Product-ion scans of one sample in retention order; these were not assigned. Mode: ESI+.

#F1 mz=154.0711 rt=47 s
87.0279; 0.05 / 96.0287; 0.04 / 104.9304; 0.04 / 105.0369; 0.33 / 105.0703; 0.03 / 110.0967; 0.04 / 112.9936; 0.04 / 114.0433; 0.14 /
115.0059; 0.08 / 115.0238; 0.03 / 125.0523; 0.16 / 132.0399; 0.05 / 133.0187; 0.12 / 134.0614; 0.08 / 135.9446; 0.03 / 144.0224; 0.03 /
151.0296; 0.09 / 154.0737; 1.00

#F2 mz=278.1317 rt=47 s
95.0856; 0.18 / 96.0881; 0.10 / 138.0538; 0.35 / 189.0431; 0.09 / 207.0543; 0.14 / 233.0702; 0.43 / 251.0789; 1.00 / 260.1057; 0.06

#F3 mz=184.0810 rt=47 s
84.9597; 0.05 / 95.0262; 0.06 / 104.0285; 0.05 / 117.0123; 0.05 / 117.0384; 0.38 / 126.0420; 1.00 / 135.0484; 0.29 / 149.9826; 0.04 /
154.0683; 0.04 / 156.0631; 0.05 / 165.0995; 0.07 / 172.9860; 0.06 / 181.0342; 0.05 / 184.0832; 0.60

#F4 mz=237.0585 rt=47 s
115.0031; 0.18 / 133.0849; 0.19 / 150.9865; 0.13 / 151.0305; 0.19 / 151.0948; 0.19 / 161.1408; 0.15 / 163.0611; 0.17 / 172.1458; 0.18 /
189.0474; 0.18 / 191.0562; 0.57 / 192.0991; 0.17 / 193.0603; 0.13 / 208.0368; 0.14 / 209.0664; 0.21 / 219.0519; 1.00 / 219.0791; 0.78 /
219.1194; 0.29 / 220.0644; 0.19

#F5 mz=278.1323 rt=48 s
93.0689; 0.06 / 95.0856; 0.66 / 101.0023; 0.08 / 123.0896; 0.06 / 130.9776; 0.07 / 138.0531; 0.78 / 138.0783; 0.06 / 139.0555; 0.10 /
154.0849; 0.06 / 163.0256; 0.11 / 205.0315; 0.06 / 207.0523; 0.35 / 211.0707; 0.08 / 219.0500; 0.10 / 233.0717; 0.21 / 251.0790; 1.00 /
260.1154; 0.08 / 276.1700; 0.06

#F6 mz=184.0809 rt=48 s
99.0034; 0.04 / 104.0331; 0.05 / 117.0363; 0.16 / 117.0868; 0.05 / 117.1364; 0.05 / 126.0444; 1.00 / 128.0392; 0.05 / 133.0370; 0.07 /
135.0483; 0.18 / 154.0709; 0.05 / 155.0650; 0.10 / 159.9689; 0.05 / 177.9775; 0.05 / 184.0844; 0.66

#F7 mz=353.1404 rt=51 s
158.1168; 0.12 / 189.0409; 0.05 / 191.0569; 0.19 / 209.0688; 0.21 / 219.0535; 0.68 / 220.0556; 0.06 / 237.0624; 1.00 / 238.0657; 0.06 /
307.1423; 0.31

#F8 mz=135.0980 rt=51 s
77.0586; 0.13 / 113.9601; 0.06 / 116.0027; 0.07 / 117.0919; 1.00 / 118.0935; 0.12 / 119.9752; 0.04 / 131.9735; 0.07 / 135.1018; 0.74

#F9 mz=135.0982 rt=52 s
77.0631; 0.14 / 99.0807; 0.10 / 107.0578; 0.08 / 116.0325; 0.09 / 117.0908; 1.00 / 118.0936; 0.07 / 125.0400; 0.13 / 135.1013; 0.83

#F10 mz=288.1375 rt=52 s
88.0375; 0.05 / 95.0850; 0.10 / 148.0601; 0.07 / 154.0741; 1.00 / 228.1221; 0.29 / 242.1374; 0.19 / 269.1492; 0.05

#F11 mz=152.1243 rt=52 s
117.0910; 0.32 / 118.0935; 0.05 / 135.1004; 1.00 / 136.1024; 0.04 / 152.1259; 0.08

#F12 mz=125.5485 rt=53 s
112.5219; 1.00 / 116.5423; 0.25

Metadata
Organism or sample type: Homo sapiens
Mass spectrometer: maXis
Clinical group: healthy
Method: C18 reverse phase, ESI positive, maXis
Extract: ethanol-water 1:1
Material: facial skin swab
Study: Shiseido skin samples
